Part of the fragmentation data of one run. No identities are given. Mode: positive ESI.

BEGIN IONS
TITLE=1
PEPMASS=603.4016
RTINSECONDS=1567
603.4126 999
END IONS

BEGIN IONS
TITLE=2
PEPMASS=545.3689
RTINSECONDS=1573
543.4254 12
545.3727 999
END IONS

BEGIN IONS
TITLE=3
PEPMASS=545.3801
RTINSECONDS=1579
545.3713 999
END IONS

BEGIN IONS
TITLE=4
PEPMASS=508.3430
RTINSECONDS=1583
230.0442 285
231.0475 41
505.3376 60
506.3442 999
508.3446 121
END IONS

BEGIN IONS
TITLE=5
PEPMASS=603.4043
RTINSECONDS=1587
603.4135 999
END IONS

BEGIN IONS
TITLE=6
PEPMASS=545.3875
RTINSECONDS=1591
545.3706 999
END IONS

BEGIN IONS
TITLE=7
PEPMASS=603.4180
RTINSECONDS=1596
603.4150 999
END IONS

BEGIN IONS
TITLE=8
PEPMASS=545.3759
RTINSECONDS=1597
543.3522 11
543.4261 14
545.3721 999
END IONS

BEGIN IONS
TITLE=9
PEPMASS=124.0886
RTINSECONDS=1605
106.0644 100
107.0740 157
108.0763 44
120.0805 53
121.0894 97
122.0978 999
124.0886 293
END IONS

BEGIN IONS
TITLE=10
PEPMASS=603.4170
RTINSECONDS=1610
603.4130 999
END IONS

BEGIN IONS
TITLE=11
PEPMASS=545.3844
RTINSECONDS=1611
543.3471 999
END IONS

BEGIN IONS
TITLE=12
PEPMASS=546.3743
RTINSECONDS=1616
226.0485 33
546.3742 999
END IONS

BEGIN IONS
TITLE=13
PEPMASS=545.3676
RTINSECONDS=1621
543.3605 11
545.3725 999
END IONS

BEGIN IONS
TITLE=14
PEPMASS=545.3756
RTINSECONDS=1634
543.3497 13
545.3727 999
END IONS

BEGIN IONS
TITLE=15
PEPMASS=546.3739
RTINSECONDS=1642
226.9550 34
546.3750 999
END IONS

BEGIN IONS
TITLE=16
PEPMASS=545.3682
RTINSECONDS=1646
543.3723 10
545.3727 999
END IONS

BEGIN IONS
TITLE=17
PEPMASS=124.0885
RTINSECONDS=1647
106.0658 146
107.0730 170
108.0774 52
120.0805 40
121.0898 159
122.0977 999
124.0882 386
END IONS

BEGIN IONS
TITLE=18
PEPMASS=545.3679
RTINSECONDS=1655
158.9713 11
543.3508 13
545.3715 999
END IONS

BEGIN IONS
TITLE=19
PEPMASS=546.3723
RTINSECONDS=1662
545.3726 999
546.3737 275
END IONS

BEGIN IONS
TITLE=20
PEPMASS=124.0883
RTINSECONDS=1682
106.0657 88
107.0717 167
108.0789 46
121.0904 173
122.0974 999
124.0892 463
END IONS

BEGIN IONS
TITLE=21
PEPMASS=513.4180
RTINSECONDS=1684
107.9666 36
447.2986 93
513.4187 999
END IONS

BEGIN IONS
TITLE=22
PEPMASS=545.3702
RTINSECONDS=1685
543.3569 12
545.3716 999
END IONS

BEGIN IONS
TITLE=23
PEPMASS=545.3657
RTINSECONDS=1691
226.9584 9
543.3521 12
545.3718 999
END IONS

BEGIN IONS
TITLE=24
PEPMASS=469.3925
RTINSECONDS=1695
172.1178 169
469.3922 999
END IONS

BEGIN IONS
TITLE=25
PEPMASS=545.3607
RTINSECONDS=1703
543.3549 999
END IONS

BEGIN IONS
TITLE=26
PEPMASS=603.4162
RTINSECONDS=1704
603.4140 999
END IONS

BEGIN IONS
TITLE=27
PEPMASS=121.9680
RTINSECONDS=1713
106.0659 920
107.0734 999
120.0822 267
END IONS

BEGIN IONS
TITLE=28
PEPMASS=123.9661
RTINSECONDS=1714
106.0653 96
107.0731 110
121.0895 140
122.0975 999
END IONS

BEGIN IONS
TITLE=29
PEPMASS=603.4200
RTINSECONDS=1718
158.9681 19
603.4152 999
END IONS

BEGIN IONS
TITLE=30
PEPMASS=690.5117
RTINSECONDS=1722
226.9545 37
690.5103 999
END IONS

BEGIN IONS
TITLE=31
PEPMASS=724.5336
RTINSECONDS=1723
706.7547 33
724.5370 999
END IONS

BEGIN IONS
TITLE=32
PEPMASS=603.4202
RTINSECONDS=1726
226.9536 19
601.4063 22
603.4146 999
END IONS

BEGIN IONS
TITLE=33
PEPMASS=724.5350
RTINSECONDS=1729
216.9276 15
226.9536 19
701.1884 13
710.4501 12
714.2662 13
722.5507 11
722.9113 13
724.5353 999
END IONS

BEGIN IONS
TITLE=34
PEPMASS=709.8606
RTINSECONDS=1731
226.9529 23
686.5216 27
695.4442 22
707.8583 26
707.9749 20
708.0526 23
708.1119 22
708.2587 44
709.8602 999
END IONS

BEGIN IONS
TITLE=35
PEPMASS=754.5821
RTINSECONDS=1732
226.9548 56
693.4444 14
720.9017 19
727.7831 18
732.3027 18
732.6307 18
736.7681 18
739.0245 21
739.4732 19
739.5164 19
740.0611 27
740.3156 18
742.1349 16
742.2535 16
742.8601 18
742.9156 15
752.9879 27
753.0363 35
754.5810 999
END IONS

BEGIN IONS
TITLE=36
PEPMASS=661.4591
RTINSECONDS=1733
158.9662 83
226.9575 35
659.9208 28
661.4588 999
END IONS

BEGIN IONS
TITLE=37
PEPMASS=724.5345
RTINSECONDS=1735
216.9276 13
218.9235 10
226.9568 29
352.9021 14
362.9324 10
700.8514 17
701.1921 12
701.5184 13
701.8524 9
702.1246 9
706.7595 14
710.4578 12
712.9443 9
712.9744 14
713.0509 12
713.4454 9
713.6206 9
715.1165 9
722.4604 12
722.5212 28
722.7806 31
723.0123 9
724.5352 999
END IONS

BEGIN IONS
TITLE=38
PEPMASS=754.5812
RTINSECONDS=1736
158.9660 27
226.9554 76
362.9297 24
722.0510 19
729.9665 15
730.4769 24
731.2155 28
731.8822 17
736.2863 16
736.5152 19
736.7065 18
738.5278 15
738.7795 26
739.0228 25
739.4608 21
739.5159 19
740.0296 23
740.3135 23
741.9509 31
742.1360 18
742.2900 23
742.7109 25
743.6399 17
752.9908 20
753.0386 22
754.5816 999
END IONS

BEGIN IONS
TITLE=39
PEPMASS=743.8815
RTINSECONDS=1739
226.9544 90
362.9267 33
720.1381 29
720.1954 40
720.5240 53
720.8690 47
724.2015 120
724.5343 128
724.8604 49
726.0157 31
727.5107 55
727.7797 52
728.0201 61
729.2699 51
730.2917 38
730.6535 34
731.2678 33
742.2870 49
742.3307 60
743.8842 999
END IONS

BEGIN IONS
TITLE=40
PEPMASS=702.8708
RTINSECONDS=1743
158.9652 81
226.9552 999
294.9413 174
362.9317 564
363.9336 44
430.9191 263
498.9083 31
700.8490 60
701.1873 70
END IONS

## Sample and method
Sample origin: Desmonostoc sp.
Acquired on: impact
Strain: Cc2 (strain 142)
Fraction: BA7
Project: Fractionation of strain 142 and 5
